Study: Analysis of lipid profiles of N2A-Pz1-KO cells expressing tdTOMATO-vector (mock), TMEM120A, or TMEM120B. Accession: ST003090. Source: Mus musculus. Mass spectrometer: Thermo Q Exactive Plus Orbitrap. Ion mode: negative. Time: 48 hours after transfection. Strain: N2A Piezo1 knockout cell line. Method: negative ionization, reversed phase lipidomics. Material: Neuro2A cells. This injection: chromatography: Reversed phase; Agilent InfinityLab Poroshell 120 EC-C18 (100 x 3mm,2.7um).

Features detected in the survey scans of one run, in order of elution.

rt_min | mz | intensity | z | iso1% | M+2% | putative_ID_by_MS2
11.94 | 413.2887 | 1.0e6 | 1 | 23 | - |
11.96 | 820.5363 | 1.1e6 | 1 | 49 | 13 |
12.00 | 1151.7083 | 2.4e6 | 1 | 66 | 24 |
12.00 | 305.0230 | 7.5e5 | 1 | 10 | - |
12.01 | 295.2642 | 3.4e6 | 1 | 20 | 2 |
12.01 | 203.0326 | 1.1e6 | - | - | - |
12.15 | 538.4109 | 7.8e5 | 1 | 53 | - |
12.17 | 283.2641 | 3.3e8 | - | - | - |
12.17 | 311.2954 | 8.4e5 | 1 | 25 | - |
12.18 | 389.2886 | 6.3e6 | - | - | - |
12.18 | 334.2831 | 7.6e5 | - | - | - |
12.19 | 283.2545 | 6.2e6 | 1 | 23 | - |
12.21 | 284.2671 | 2.0e8 | 1 | 8 | 1 |
12.21 | 389.2954 | 8.4e5 | - | - | - |
12.21 | 539.5041 | 8.4e5 | - | - | - |
12.21 | 529.2730 | 7.5e5 | - | - | - |
12.22 | 365.2671 | 4.2e7 | 1 | 23 | 2 | C20H38NaO4-
12.22 | 283.2561 | 7.7e6 | 1 | 19 | - |
12.22 | 447.2701 | 4.2e6 | - | - | - |
12.22 | 283.4167 | 2.3e6 | 1 | 20 | - |
12.22 | 333.2796 | 2.3e6 | - | - | - |
12.22 | 807.5045 | 1.4e6 | 1 | 64 | 18 | PI 32:1, C41H77O13P [M-H]-
12.22 | 283.2778 | 1.4e6 | - | - | - |
12.22 | 283.2494 | 1.2e6 | - | - | - |
12.22 | 393.2675 | 1.2e6 | - | - | - |
12.22 | 416.2843 | 1.1e6 | - | - | - |
12.22 | 753.5262 | 9.8e5 | 1 | 53 | - |
12.23 | 671.5201 | 3.3e6 | - | - | - |
12.23 | 745.5029 | 3.0e6 | 1 | 44 | 14 | PG 34:2, C40H75O10P [M-H]-
12.23 | 219.0274 | 2.0e6 | - | - | - |
12.23 | 283.1108 | 2.0e6 | 1 | 22 | - |
12.23 | 265.1477 | 1.8e6 | 1 | 21 | - |
12.23 | 380.2557 | 1.4e6 | - | - | - |
12.23 | 417.2807 | 1.2e6 | - | - | - |
12.23 | 381.2411 | 9.2e5 | - | - | - |
12.25 | 343.2851 | 3.5e6 | - | - | - | C20H39O4-
12.25 | 284.2754 | 9.9e5 | - | - | - |
12.25 | 262.0379 | 9.4e5 | - | - | - |
12.25 | 329.2696 | 7.4e5 | - | - | - |
12.26 | 283.2642 | 1.0e9 | 1 | 20 | - |
12.26 | 567.5356 | 3.9e7 | 1 | 40 | 9 | C36H71O4-
12.26 | 345.2815 | 1.4e7 | 1 | 20 | 2 |
12.26 | 589.5173 | 9.4e6 | 1 | 41 | 10 | C36H70NaO4-
12.26 | 319.2407 | 1.9e6 | 1 | 26 | 32 |
12.26 | 323.2953 | 1.4e6 | - | - | - |
12.26 | 448.2734 | 1.1e6 | - | - | - |
12.27 | 218.0311 | 2.4e6 | - | - | - |
12.27 | 284.2596 | 1.9e6 | - | - | - |
12.27 | 672.5237 | 1.5e6 | - | - | - |
12.27 | 263.0344 | 7.7e5 | - | - | - |
12.29 | 379.2519 | 6.4e6 | - | - | - |
12.29 | 283.2721 | 4.5e6 | - | - | - |
12.29 | 325.3109 | 3.1e6 | 1 | 32 | - |
12.29 | 283.4141 | 2.0e6 | - | - | - |
12.29 | 832.2890 | 1.2e6 | - | - | - |
12.29 | 217.0347 | 1.0e6 | - | - | - |
12.29 | 909.5370 | 7.7e5 | - | - | - |
12.30 | 344.2848 | 3.1e6 | 1 | 22 | 88 |
12.30 | 283.2750 | 2.7e6 | - | - | - |
12.32 | 309.2797 | 2.4e7 | - | - | - |
12.32 | 388.2921 | 3.3e6 | - | - | - |
12.32 | 283.2799 | 7.8e5 | - | - | - |
12.33 | 819.5196 | 2.4e6 | 1 | 50 | 16 | PG 40:7, C46H77O10P [M-H]-
12.33 | 347.2772 | 1.4e6 | - | - | - |
12.34 | 719.4876 | 1.9e6 | 1 | 45 | - | PG 32:1, C38H73O10P [M-H]-
12.36 | 593.5511 | 2.2e6 | 1 | 46 | - | C38H73O4-
12.36 | 390.2918 | 1.3e6 | - | - | - |
12.36 | 615.5333 | 8.2e5 | - | - | - |
12.36 | 721.5041 | 7.4e5 | - | - | - |
12.37 | 732.4827 | 1.7e6 | 1 | 49 | - | PS 32:1, C38H72NO10P [M-H]-
12.40 | 391.2828 | 2.6e6 | 1 | 27 | - |
12.40 | 771.5205 | 1.5e6 | 1 | 55 | - |
12.41 | 309.2797 | 4.9e7 | 1 | 22 | 2 |
12.41 | 833.5197 | 5.3e6 | 1 | 50 | 16 | PI 34:2, C43H79O13P [M-H]-
12.41 | 857.5217 | 4.7e6 | 1 | 50 | - |
12.41 | 414.3079 | 7.2e5 | - | - | - |
12.43 | 371.2972 | 1.0e6 | 1 | 24 | 19 |
12.43 | 1382.8137 | 9.6e5 | 1 | 64 | - |
12.44 | 415.3043 | 1.4e6 | 1 | 24 | - |
12.44 | 829.5671 | 9.7e5 | 1 | 26 | - |
12.47 | 459.3266 | 3.6e6 | 1 | 36 | 8 |
12.48 | 828.5637 | 1.9e6 | - | - | - |
12.48 | 339.3266 | 8.0e5 | - | - | - |
12.50 | 619.4345 | 2.1e6 | 1 | 35 | 8 |
12.50 | 519.3476 | 9.1e5 | - | - | - |
12.51 | 1179.7383 | 7.2e5 | 1 | 57 | - |
12.52 | 883.5369 | 1.7e7 | 1 | 51 | - | PI 38:5, C47H81O13P [M-H]-
12.52 | 733.5509 | 1.8e6 | 1 | 52 | 15 | C39H78N2O8P-
12.52 | 965.5411 | 1.5e6 | 1 | 53 | - |
12.52 | 758.5000 | 1.3e6 | 1 | 47 | - | PS 34:2, C40H74NO10P [M-H]-
12.52 | 907.5365 | 9.5e5 | - | - | - | PI 40:7, C49H81O13P [M-H]-
12.55 | 822.5526 | 1.2e6 | 1 | 48 | - |
12.57 | 740.5468 | 6.7e6 | 1 | 41 | 10 |
12.57 | 635.4527 | 1.7e6 | 1 | 39 | 8 |
12.59 | 736.5140 | 9.4e6 | 1 | 42 | 11 | PC 28:0, C36H72NO8P [M+CH3COO]-
12.59 | 809.5197 | 1.4e6 | - | - | - | PI 32:0, C41H79O13P [M-H]-
12.61 | 335.2954 | 4.1e6 | 1 | 25 | 3 |
12.61 | 297.2797 | 2.5e6 | 1 | 21 | - |
12.61 | 818.5179 | 1.2e6 | - | - | - |
12.62 | 203.0326 | 9.7e5 | 1 | 11 | - |
12.62 | 911.5528 | 8.2e5 | 1 | 50 | 17 |
12.64 | 666.4711 | 1.6e6 | 1 | 42 | - |
12.65 | 773.5358 | 1.7e7 | 1 | 48 | 12 | PG 36:2, C42H79O10P [M-H]-
12.65 | 855.5402 | 1.2e6 | 1 | 52 | 15 |
12.65 | 645.4499 | 1.1e6 | - | - | - | PA 32:1, C35H67O8P [M-H]-
12.66 | 843.5427 | 1.1e6 | 1 | 59 | 11 | C45H80O12P-
12.69 | 859.5375 | 3.9e6 | 1 | 54 | - | PI 36:3, C45H81O13P [M-H]-
12.71 | 759.5682 | 3.8e6 | 1 | 46 | 11 | C39H77N2O6P [M+CH3COO]-
12.72 | 835.5350 | 1.5e7 | - | - | - | PI 34:1, C43H81O13P [M-H]-
12.72 | 837.5442 | 2.0e6 | 1 | 57 | - |
12.72 | 917.5390 | 1.2e6 | 1 | 45 | 14 |
12.72 | 721.5033 | 1.1e6 | 1 | 42 | 10 | PG 32:0, C38H75O10P [M-H]-
12.75 | 869.5576 | 2.2e6 | 1 | 48 | 14 | C47H82O12P-
12.75 | 784.5161 | 8.7e5 | 1 | 57 | - |
12.78 | 762.5319 | 9.4e6 | 1 | 45 | 11 |
12.78 | 943.5569 | 2.6e6 | 1 | 54 | 20 |
12.79 | 861.5528 | 4.4e7 | 1 | 51 | 15 |
12.79 | 747.5185 | 1.4e7 | 1 | 44 | 10 |
12.79 | 782.4973 | 1.5e6 | 1 | 48 | - | C40H74NNaO10P-
12.79 | 844.5340 | 1.0e6 | 1 | 43 | 15 |
12.80 | 829.5225 | 8.6e5 | 1 | 54 | 13 |
12.82 | 760.5156 | 1.6e7 | 1 | 44 | - | PS 34:1, C40H76NO10P [M-H]-
12.82 | 747.5655 | 1.8e6 | 1 | 43 | 8 |
12.82 | 799.5511 | 1.4e6 | 1 | 49 | - | PG 38:3, C44H81O10P [M-H]-
12.82 | 666.5090 | 8.0e5 | 1 | 43 | - | C35H73NO8P-
12.83 | 909.5517 | 2.5e6 | 1 | 54 | - | PI 40:6, C49H83O13P [M-H]-
12.83 | 519.3475 | 1.3e6 | 1 | 40 | - |
12.86 | 885.5522 | 6.5e7 | 1 | 54 | - |
12.86 | 967.5564 | 3.4e6 | 1 | 56 | - |
12.86 | 1410.8515 | 8.2e5 | - | - | - | C69H124N3O26-
12.86 | 834.3048 | 7.3e5 | 1 | 33 | - |
12.87 | 750.5293 | 8.2e5 | - | - | - |
12.92 | 834.5302 | 1.2e7 | - | - | - | PS 40:6, C46H78NO10P [M-H]-
12.93 | 873.5527 | 1.2e6 | 1 | 55 | - | PI 37:3, C46H83O13P [M-H]-
12.93 | 353.3422 | 1.0e6 | - | - | - |
12.94 | 311.2954 | 3.9e7 | 1 | 22 | 2 |
12.94 | 373.3128 | 1.2e6 | - | - | - |
12.94 | 808.5143 | 9.6e5 | - | - | - | C42H76NNaO10P-
12.94 | 849.5528 | 9.0e5 | 1 | 49 | - |
12.94 | 1207.7683 | 7.4e5 | 1 | 72 | 40 |
12.96 | 647.4654 | 5.6e6 | 1 | 39 | 9 |
12.96 | 911.5676 | 4.0e6 | 1 | 57 | - | PI 40:5, C49H85O13P [M-H]-
12.96 | 821.5560 | 1.1e6 | 1 | 49 | 13 | C43H82O12P-
12.96 | 856.5144 | 1.1e6 | 1 | 62 | - | C46H76NNaO10P-
12.96 | 393.2984 | 1.0e6 | 1 | 26 | - |
12.97 | 786.5309 | 8.6e6 | 1 | 48 | - | PS 36:2, C42H78NO10P [M-H]-
12.97 | 810.5307 | 4.4e6 | 1 | 48 | - |
12.97 | 417.3199 | 9.9e5 | 1 | 24 | - |
12.99 | 365.3423 | 1.1e6 | 1 | 29 | - | C24H45O2-
13.03 | 858.5301 | 7.6e5 | - | - | - |
13.04 | 836.5484 | 8.9e6 | 1 | 76 | - | PS 40:5, C46H80NO10P [M-H]-
13.04 | 801.5668 | 3.4e6 | - | - | - | PG 38:2, C44H83O10P [M-H]-
13.04 | 367.3579 | 3.0e6 | 1 | 27 | 5 |
13.04 | 673.4827 | 2.9e6 | 1 | 42 | - | PA 34:1, C37H71O8P [M-H]-
13.06 | 843.5879 | 2.8e6 | 1 | 49 | 15 |
13.06 | 737.5375 | 7.6e5 | 1 | 40 | 21 |
13.07 | 761.5838 | 3.8e7 | 1 | 45 | 12 |
13.07 | 337.3110 | 1.2e7 | 1 | 24 | 3 | C22H41O2-
13.08 | 875.5683 | 2.2e6 | - | - | - | PI 37:2, C46H85O13P [M-H]-
13.08 | 847.5740 | 1.3e6 | - | - | - | C45H84O12P-
13.08 | 746.5347 | 1.3e6 | 1 | 43 | - | C40H78NO9P [M-H]-
13.08 | 664.4190 | 9.7e5 | 1 | 45 | - |
13.10 | 871.5733 | 3.2e6 | - | - | - | C47H84O12P-
13.10 | 969.5720 | 9.8e5 | 1 | 54 | - |
13.11 | 866.5791 | 3.3e6 | 1 | 39 | - |
13.13 | 863.5684 | 3.9e7 | 1 | 50 | - |
13.13 | 764.5469 | 3.7e7 | 1 | 44 | 12 | PC 30:0, C38H76NO8P [M+CH3COO]-
13.13 | 887.5676 | 3.2e7 | 1 | 54 | - | PI 38:3, C47H85O13P [M-H]-
13.13 | 846.5509 | 2.4e6 | 1 | 43 | - |
13.13 | 813.5496 | 2.0e6 | - | - | - |
13.13 | 945.5725 | 1.2e6 | 1 | 52 | 15 |
13.13 | 749.5370 | 1.1e6 | - | - | - |
13.13 | 1467.1141 | 7.4e5 | 1 | 93 | 40 |
13.14 | 699.4980 | 1.4e6 | 1 | 49 | 16 | PA 36:2, C39H73O8P [M-H]-
13.15 | 876.5717 | 1.1e6 | - | - | - |
13.17 | 812.5464 | 3.8e6 | - | - | - |
13.17 | 824.6034 | 2.7e6 | 1 | 46 | 15 |
13.18 | 865.5747 | 5.5e6 | - | - | - |
13.18 | 796.6549 | 3.1e6 | 1 | 53 | 14 |
13.18 | 913.5832 | 2.4e6 | 1 | 61 | 11 | PI 40:4, C49H87O13P [M-H]-
13.18 | 363.3266 | 1.5e6 | 1 | 24 | - |
13.18 | 758.5815 | 1.5e6 | 1 | 56 | 13 | C42H80NO10-
13.18 | 723.4978 | 1.0e6 | 1 | 50 | 13 |
13.21 | 775.5517 | 8.1e6 | 1 | 44 | 9 | PG 36:1, C42H81O10P [M-H]-
13.21 | 787.5992 | 1.0e6 | 1 | 46 | 10 |
13.22 | 788.5467 | 3.9e7 | 1 | 46 | - |
13.22 | 381.3736 | 9.3e5 | 1 | 28 | - |
13.24 | 568.4945 | 2.2e6 | 1 | 39 | 8 | C34H66NO5-
13.25 | 325.3110 | 1.3e6 | 1 | 22 | - |
13.25 | 1496.0910 | 9.0e5 | 1 | 85 | 42 |
13.27 | 838.5640 | 4.4e6 | 1 | 50 | 11 |
13.27 | 1520.0906 | 1.0e6 | 1 | 91 | - |
13.27 | 736.4929 | 9.6e5 | 1 | 52 | - |
13.28 | 766.5186 | 9.6e5 | 1 | 62 | 36 |
13.28 | 1438.8816 | 7.5e5 | 1 | 86 | 45 |
13.29 | 790.5618 | 8.0e7 | 1 | 46 | 12 |
13.29 | 872.5657 | 3.7e6 | 1 | 48 | 13 |
13.29 | 1522.1046 | 2.1e6 | 1 | 95 | 42 |
13.29 | 852.5792 | 1.3e6 | 1 | 53 | 14 |
13.31 | 889.5834 | 2.3e7 | 1 | 52 | - | PI 38:2, C47H87O13P [M-H]-
